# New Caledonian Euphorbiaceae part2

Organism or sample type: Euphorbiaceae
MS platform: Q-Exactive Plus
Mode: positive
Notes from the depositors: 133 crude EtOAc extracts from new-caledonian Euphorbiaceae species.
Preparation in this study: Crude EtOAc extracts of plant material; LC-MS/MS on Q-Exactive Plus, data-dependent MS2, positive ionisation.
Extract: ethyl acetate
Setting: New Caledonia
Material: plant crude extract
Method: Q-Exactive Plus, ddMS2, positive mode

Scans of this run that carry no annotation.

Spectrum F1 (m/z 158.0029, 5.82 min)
55.935:5% 74.938:27% 76.933:10% 78.998:17% 92.948:9% 97.008:32% 102.092:8% 106.992:87% 115.964:74% 117.960:29% 125.003:100% 128.951:6% 133.975:14% 135.970:6%

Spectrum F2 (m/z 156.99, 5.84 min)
74.938:32% 92.948:10% 97.008:6% 106.992:17% 115.964:100% 125.003:19% 133.975:19%

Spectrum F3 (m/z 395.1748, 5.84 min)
98.097:100% 182.154:16% 311.117:53%

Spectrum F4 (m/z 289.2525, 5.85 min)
55.055:16% 69.070:61% 81.070:63% 83.086:19% 93.070:23% 95.086:51% 97.102:10% 105.070:23% 107.086:94% 109.101:52% 111.117:10% 119.086:47% 121.101:51% 123.080:11% 123.117:31% 125.096:26% 133.101:35% 135.117:25% 137.132:9% 145.101:19% 147.117:67% 149.133:19% 159.117:22% 161.132:100% 163.148:12% 165.127:12% 173.132:19% 175.148:34% 179.143:72% 187.148:16% 189.164:26% 201.163:16% 203.179:15% 215.179:19% 271.241:31% 289.252:15%

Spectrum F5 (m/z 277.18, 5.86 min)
55.055:15% 57.071:11% 67.055:22% 69.070:18% 71.086:8% 79.055:48% 81.070:39% 83.086:13% 91.055:12% 93.070:100% 95.086:26% 97.102:5% 105.070:16% 107.086:53% 109.101:10% 119.086:16% 121.101:32% 123.080:4% 129.070:4% 131.086:6% 133.101:13% 135.117:31% 143.086:4% 145.101:5% 147.117:17% 149.132:22% 161.096:4% 161.132:13% 163.148:13% 171.117:6% 175.148:5% 179.107:6% 185.133:6% 221.153:4% 235.169:57% 277.180:12%

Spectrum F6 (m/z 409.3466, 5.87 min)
63.975:9% 67.055:7% 69.070:10% 79.055:12% 81.070:22% 83.086:7% 93.070:14% 95.086:76% 105.070:13% 107.086:100% 109.101:47% 119.086:17% 121.101:47% 123.117:13% 133.101:26% 135.117:24% 145.101:9% 147.117:18% 149.132:26% 159.117:9% 161.132:15% 163.112:17% 163.148:17% 173.133:8% 175.148:37% 177.164:79% 178.167:6% 187.148:27% 189.164:21% 191.180:7% 201.164:9% 203.179:30% 205.159:82% 215.179:9% 285.258:6% 295.241:9%

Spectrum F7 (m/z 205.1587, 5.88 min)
55.055:7% 57.071:7% 69.071:22% 79.055:7% 81.070:18% 83.086:14% 84.960:5% 93.070:21% 95.086:39% 105.070:14% 107.086:83% 109.101:19% 113.964:19% 117.070:11% 119.086:42% 121.101:75% 131.086:16% 131.975:7% 133.101:38% 134.105:8% 135.117:30% 145.101:75% 147.117:18% 148.120:9% 149.096:9% 149.132:20% 159.117:17% 161.133:13% 163.112:94% 163.148:11% 175.148:100% 176.152:8% 177.164:40% 187.148:60% 188.152:6% 205.159:56%

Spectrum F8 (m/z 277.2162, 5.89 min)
55.055:15% 57.071:8% 63.936:16% 67.055:23% 69.070:20% 71.086:10% 79.055:47% 81.070:44% 83.086:15% 91.055:11% 93.070:100% 95.086:28% 97.101:5% 105.070:19% 107.086:54% 109.102:11% 117.070:6% 119.086:16% 121.101:36% 129.070:5% 131.085:7% 133.101:12% 135.117:33% 143.085:6% 145.101:6% 147.117:18% 149.132:19% 151.112:4% 159.117:4% 161.132:13% 163.148:12% 171.116:7% 175.148:5% 189.127:4% 235.169:15% 277.216:16%

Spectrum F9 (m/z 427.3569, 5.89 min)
55.055:9% 67.055:11% 69.070:17% 79.055:11% 81.070:44% 83.086:17% 93.070:29% 95.086:100% 97.101:4% 105.070:19% 107.086:68% 109.102:71% 119.086:46% 121.101:58% 123.117:24% 133.101:33% 135.081:8% 135.117:38% 145.101:17% 147.117:36% 149.096:8% 149.133:46% 159.117:15% 161.133:42% 163.111:9% 163.148:29% 173.132:14% 175.148:47% 177.164:33% 187.148:23% 189.164:34% 191.179:12% 201.164:20% 203.179:42% 205.159:23% 215.180:11%

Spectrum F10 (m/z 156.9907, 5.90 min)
74.938:31% 92.948:10% 97.008:7% 106.992:17% 115.964:100% 125.003:19% 133.975:18%

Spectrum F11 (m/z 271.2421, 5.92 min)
55.055:3% 57.071:5% 67.055:8% 69.070:14% 81.070:30% 83.086:7% 93.070:12% 95.086:33% 97.101:6% 105.070:19% 107.086:23% 109.101:36% 111.117:5% 119.086:29% 121.101:31% 123.117:28% 131.085:3% 133.101:17% 135.117:20% 137.132:9% 145.101:12% 147.117:20% 149.132:22% 159.117:10% 161.132:20% 163.148:13% 173.096:3% 173.132:7% 175.148:29% 177.164:6% 187.148:17% 189.164:15% 201.164:22% 215.179:26% 229.195:13% 271.242:100%

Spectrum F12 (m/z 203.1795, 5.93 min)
55.055:4% 69.070:12% 81.070:36% 83.086:7% 84.960:44% 91.054:8% 93.070:14% 95.086:58% 105.070:45% 107.086:30% 109.101:58% 116.952:6% 119.086:47% 121.101:30% 123.117:13% 133.101:55% 135.116:6% 147.117:85% 148.120:7% 160.123:3% 161.132:34% 162.973:7% 175.148:8% 180.984:11% 203.179:100%

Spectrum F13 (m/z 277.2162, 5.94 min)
55.055:33% 57.071:17% 67.055:69% 69.070:72% 71.086:18% 79.055:57% 81.034:61% 81.070:89% 83.050:17% 83.086:24% 91.055:23% 93.070:100% 95.050:48% 95.086:62% 97.101:16% 99.081:11% 105.070:39% 107.086:88% 109.065:16% 109.101:56% 119.086:35% 121.101:51% 123.117:24% 125.096:10% 133.101:39% 135.117:38% 147.117:35% 149.096:10% 149.132:34% 151.111:32% 161.132:26% 163.148:20% 165.127:25% 207.138:10% 235.170:16% 277.216:44%

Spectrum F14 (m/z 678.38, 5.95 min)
347.094:6% 515.319:100% 516.322:42% 678.375:54%

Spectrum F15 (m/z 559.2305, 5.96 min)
175.037:13% 363.120:43% 378.143:100% 379.148:14% 559.230:4%

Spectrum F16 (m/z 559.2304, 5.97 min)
175.037:6% 363.120:49% 364.124:15% 378.144:100% 379.147:42% 380.152:4% 559.229:4%

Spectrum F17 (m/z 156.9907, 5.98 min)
74.938:32% 92.949:10% 97.008:6% 106.992:15% 115.964:100% 125.003:16% 133.975:17%

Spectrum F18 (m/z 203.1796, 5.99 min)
55.055:3% 57.070:3% 67.055:6% 69.070:10% 81.070:30% 83.086:6% 84.960:33% 91.054:6% 93.070:16% 95.086:61% 102.092:3% 105.070:30% 107.086:26% 109.101:49% 116.952:6% 119.086:38% 121.101:25% 123.117:13% 133.101:37% 135.117:3% 147.117:65% 148.120:3% 161.096:6% 161.132:27% 162.974:10% 175.075:6% 175.112:3% 175.148:10% 180.984:7% 203.179:100%

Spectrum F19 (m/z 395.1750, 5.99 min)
57.070:4% 98.097:100% 182.154:18% 311.117:56%

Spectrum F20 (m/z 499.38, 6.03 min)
58.066:11% 60.081:5% 144.102:12% 236.149:100% 237.152:20% 480.368:5% 499.382:5%

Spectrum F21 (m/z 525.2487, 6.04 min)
71.086:7% 311.091:19% 325.071:5% 363.159:5% 381.170:7% 391.153:7% 407.145:7% 409.164:100% 410.168:12% 433.163:5% 437.159:16% 481.258:29% 482.261:5% 489.227:33% 490.230:4% 507.238:61% 508.242:9%

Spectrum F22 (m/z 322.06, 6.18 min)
233.036:4% 278.033:6% 289.027:2% 306.028:28% 307.032:6% 308.026:4% 322.055:100%

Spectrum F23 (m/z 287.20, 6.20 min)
55.055:12% 69.071:11% 81.070:36% 83.086:16% 93.070:22% 95.086:40% 105.070:22% 107.086:29% 109.101:26% 119.086:22% 121.101:18% 123.117:12% 131.085:10% 133.101:25% 135.080:22% 135.117:11% 145.101:12% 147.117:21% 159.117:20% 161.096:37% 161.133:13% 173.132:14% 175.112:37% 175.148:29% 187.112:21% 189.127:18% 199.112:50% 201.127:100% 203.143:16% 213.127:18% 213.163:10% 215.143:15% 227.144:10% 235.895:16% 269.190:17% 269.226:18%

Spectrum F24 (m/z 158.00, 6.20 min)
74.938:37% 76.933:13% 78.997:13% 92.948:13% 94.944:4% 97.008:23% 102.092:9% 106.992:61% 115.964:100% 117.960:39% 125.003:69% 128.951:4% 133.975:18% 135.970:7%

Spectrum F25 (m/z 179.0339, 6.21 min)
64.031:1% 64.034:1% 84.938:2% 96.938:2% 102.948:2% 114.948:2% 119.049:2% 126.972:1% 132.959:1% 134.956:2% 137.964:2% 140.951:2% 141.959:1% 142.967:1% 150.951:1% 155.975:7% 177.018:22% 179.034:100%

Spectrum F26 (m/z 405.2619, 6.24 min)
81.070:6% 115.964:19% 139.039:6% 189.996:5% 285.268:5% 321.146:7% 405.261:100%

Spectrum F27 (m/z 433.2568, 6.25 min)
71.086:7% 128.163:5% 144.857:5% 163.854:5% 165.055:11% 229.055:6% 230.783:6% 311.701:5% 317.013:8% 317.208:31% 345.006:8% 373.232:7% 387.147:7% 433.254:100%

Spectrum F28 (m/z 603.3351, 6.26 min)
121.101:5% 161.059:7% 203.052:26% 315.194:28% 423.270:40% 441.225:5% 441.282:100% 442.288:6%

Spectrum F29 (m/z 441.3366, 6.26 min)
57.070:6% 62.061:24% 67.055:6% 69.070:9% 81.070:16% 83.086:14% 85.065:12% 95.086:100% 102.092:20% 107.086:9% 109.101:24% 119.086:10% 121.101:17% 123.117:15% 133.101:5% 135.117:14% 145.101:6% 147.117:14% 149.132:10% 163.148:10% 175.148:12% 177.163:11% 187.148:13% 189.164:11% 215.143:9% 217.158:9% 233.153:9% 283.263:58% 284.266:14% 327.231:9% 340.320:57% 341.325:18% 405.314:18% 423.326:87% 424.330:11% 441.337:60%

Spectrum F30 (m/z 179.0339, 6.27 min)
68.943:1% 79.022:1% 81.070:1% 84.938:5% 91.055:2% 96.938:6% 102.948:7% 105.070:1% 114.948:5% 116.972:1% 119.049:4% 126.972:4% 132.959:3% 134.956:5% 137.964:5% 140.951:5% 141.959:4% 142.967:3% 146.032:2% 150.951:3% 152.967:1% 155.975:24% 157.011:1% 174.985:2% 177.018:21% 179.034:100%

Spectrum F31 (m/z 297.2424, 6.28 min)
55.055:14% 57.034:10% 57.071:42% 67.055:35% 69.070:30% 71.086:29% 79.055:11% 81.070:42% 83.086:19% 93.070:11% 95.086:44% 97.102:16% 107.086:14% 109.101:30% 119.085:5% 121.101:17% 123.117:10% 127.112:5% 135.117:15% 141.127:8% 153.128:8% 163.148:4% 169.122:8% 169.158:20% 183.138:100% 251.237:9%

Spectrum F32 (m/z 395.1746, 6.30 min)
98.097:100% 182.154:18% 311.117:55%

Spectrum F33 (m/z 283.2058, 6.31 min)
55.055:8% 57.071:6% 69.070:25% 81.070:5% 83.086:14% 93.070:3% 95.086:5% 97.101:9% 107.086:3% 109.101:7% 121.101:4% 123.117:13% 135.116:4% 147.080:26% 159.080:5% 161.096:22% 171.080:5% 173.096:19% 175.112:16% 185.096:18% 187.112:27% 189.127:4% 198.104:3% 199.112:60% 200.116:5% 201.127:21% 213.127:40% 214.132:3% 215.143:5% 227.143:25% 228.148:3% 241.159:14% 283.205:100%

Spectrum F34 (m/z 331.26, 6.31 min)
55.055:11% 57.071:12% 67.055:19% 69.070:14% 81.070:56% 83.086:12% 91.055:7% 93.070:37% 95.086:61% 105.070:29% 107.086:76% 109.101:78% 119.086:38% 121.101:74% 123.117:52% 133.101:36% 135.117:100% 136.120:6% 145.101:14% 147.116:25% 149.133:51% 159.117:20% 161.132:35% 163.148:61% 164.152:6% 173.133:15% 175.148:39% 177.164:7% 178.985:7% 187.148:34% 189.164:18% 201.163:27% 215.179:36% 229.195:14% 243.210:22% 271.241:26%

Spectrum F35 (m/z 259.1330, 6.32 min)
83.050:4% 171.080:18% 171.117:4% 184.088:14% 185.096:100% 186.100:6% 199.112:76% 200.116:6% 227.107:27%

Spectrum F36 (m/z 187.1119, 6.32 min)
55.935:2% 79.055:4% 88.022:6% 116.952:3% 117.070:2% 117.960:2% 118.968:3% 119.975:8% 121.065:2% 129.070:2% 131.086:13% 141.070:4% 144.093:3% 145.065:7% 145.101:3% 146.073:4% 154.078:2% 158.073:25% 159.080:46% 159.117:16% 160.084:2% 169.101:6% 172.088:31% 173.092:2% 187.112:100%

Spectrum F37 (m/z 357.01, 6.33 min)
203.107:1% 268.994:1% 312.994:1% 313.992:5% 320.044:1% 322.042:1% 324.984:1% 340.994:1% 341.987:10% 342.991:1% 357.011:100%

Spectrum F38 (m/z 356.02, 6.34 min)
266.997:2% 291.041:2% 302.035:3% 305.022:2% 310.989:2% 311.995:15% 313.000:4% 313.993:6% 320.044:8% 321.047:2% 322.042:2% 327.000:2% 339.990:26% 340.994:8% 341.987:16% 356.017:100%

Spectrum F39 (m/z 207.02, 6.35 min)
115.964:100% 133.975:22% 174.068:4% 179.107:6% 189.091:8% 192.078:8%

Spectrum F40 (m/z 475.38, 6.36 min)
58.066:10% 60.081:4% 144.102:11% 236.149:100% 237.153:17% 456.368:7% 457.372:4% 475.382:5%
